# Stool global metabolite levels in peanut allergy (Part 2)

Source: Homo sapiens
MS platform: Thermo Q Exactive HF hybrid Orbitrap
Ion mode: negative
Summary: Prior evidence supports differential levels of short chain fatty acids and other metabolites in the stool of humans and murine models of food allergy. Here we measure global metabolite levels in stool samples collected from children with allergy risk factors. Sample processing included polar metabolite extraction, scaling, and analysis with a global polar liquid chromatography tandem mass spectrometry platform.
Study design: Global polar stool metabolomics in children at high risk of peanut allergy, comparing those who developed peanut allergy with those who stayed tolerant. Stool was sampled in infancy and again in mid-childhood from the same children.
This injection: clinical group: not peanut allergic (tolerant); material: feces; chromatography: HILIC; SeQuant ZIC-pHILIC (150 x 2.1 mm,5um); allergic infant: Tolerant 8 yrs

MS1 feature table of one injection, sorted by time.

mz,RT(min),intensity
220.1782,5.12,1.0e5
92.0204,5.12,8.8e4
213.0336,5.12,8.0e4
135.0444,5.14,1.6e5
169.0495,5.14,1.3e5
146.0273,5.14,1.1e5
99.0441,5.14,8.9e4
174.0224,5.14,8.7e4
302.2050,5.14,8.5e4
213.1241,5.14,8.1e4
115.0390,5.14,8.1e4
178.7771,5.14,7.3e4
221.0487,5.14,6.9e4
96.9687,5.14,6.2e4
301.1078,5.14,3.7e4
282.0979,5.14,3.5e4
129.0547,5.17,1.1e5
229.1075,5.17,6.6e4
153.7509,5.17,6.1e4
218.0483,5.17,5.2e4
231.0514,5.17,5.1e4
230.1475,5.19,2.0e5
331.1180,5.19,1.5e5
161.0448,5.19,1.4e5
267.1595,5.19,9.9e4
227.1395,5.19,9.2e4
181.0498,5.19,8.7e4
85.0284,5.19,8.2e4
138.0551,5.21,2.4e5
301.2014,5.21,2.1e5
166.0534,5.21,2.1e5
201.1238,5.21,1.7e5
143.1070,5.21,1.7e5
88.0327,5.21,1.5e5
160.4263,5.21,1.4e5
278.1030,5.21,1.1e5
130.0863,5.21,1.1e5
227.0554,5.21,1.1e5
302.1720,5.21,9.3e4
259.1815,5.21,9.1e4
159.0652,5.21,3.8e4
169.0980,5.23,2.4e5
219.0867,5.23,2.1e5
144.9746,5.23,1.7e5
169.0502,5.23,1.6e5
138.0187,5.23,1.6e5
243.1139,5.23,1.5e5
291.1433,5.23,1.4e5
271.1664,5.23,1.2e5
206.1231,5.23,8.5e4
215.1029,5.23,8.0e4
170.0939,5.23,7.8e4
239.0667,5.23,7.5e4
154.4229,5.23,6.6e4
245.0595,5.23,3.7e4
288.1893,5.25,2.3e5
253.0715,5.25,1.4e5
133.0498,5.25,1.3e5
217.1077,5.25,1.3e5
175.0965,5.25,1.2e5
211.0607,5.25,1.2e5
111.0442,5.25,9.9e4
210.0766,5.25,9.2e4
90.9702,5.25,9.1e4
91.0388,5.25,8.7e4
160.7611,5.25,8.6e4
145.0791,5.25,8.2e4
184.4811,5.25,6.6e4
107.8803,5.25,5.5e4
107.8792,5.25,5.3e4
233.1543,5.25,4.4e4
77.9419,5.25,3.7e4
86.3626,5.25,3.5e4
77.9425,5.25,3.5e4
271.0822,5.27,2.4e5
189.0760,5.27,2.2e5
133.0494,5.27,1.6e5
153.0295,5.27,1.5e5
120.0673,5.27,1.4e5
254.6534,5.27,1.3e5
261.1451,5.27,1.3e5
249.0878,5.27,1.1e5
212.0558,5.27,1.0e5
114.0547,5.27,9.6e4
197.0810,5.27,8.9e4
114.0673,5.27,8.4e4
187.0965,5.27,7.7e4
194.0530,5.27,7.4e4
246.1341,5.27,7.3e4
143.0339,5.27,7.0e4
298.1321,5.27,3.8e4
311.1858,5.27,3.7e4
363.1443,5.30,1.6e5
224.0558,5.30,1.3e5
261.0878,5.30,1.1e5
232.1384,5.30,9.7e4
154.0868,5.30,8.1e4
258.6563,5.30,6.6e4
107.8823,5.30,6.2e4
345.0973,5.33,1.4e5
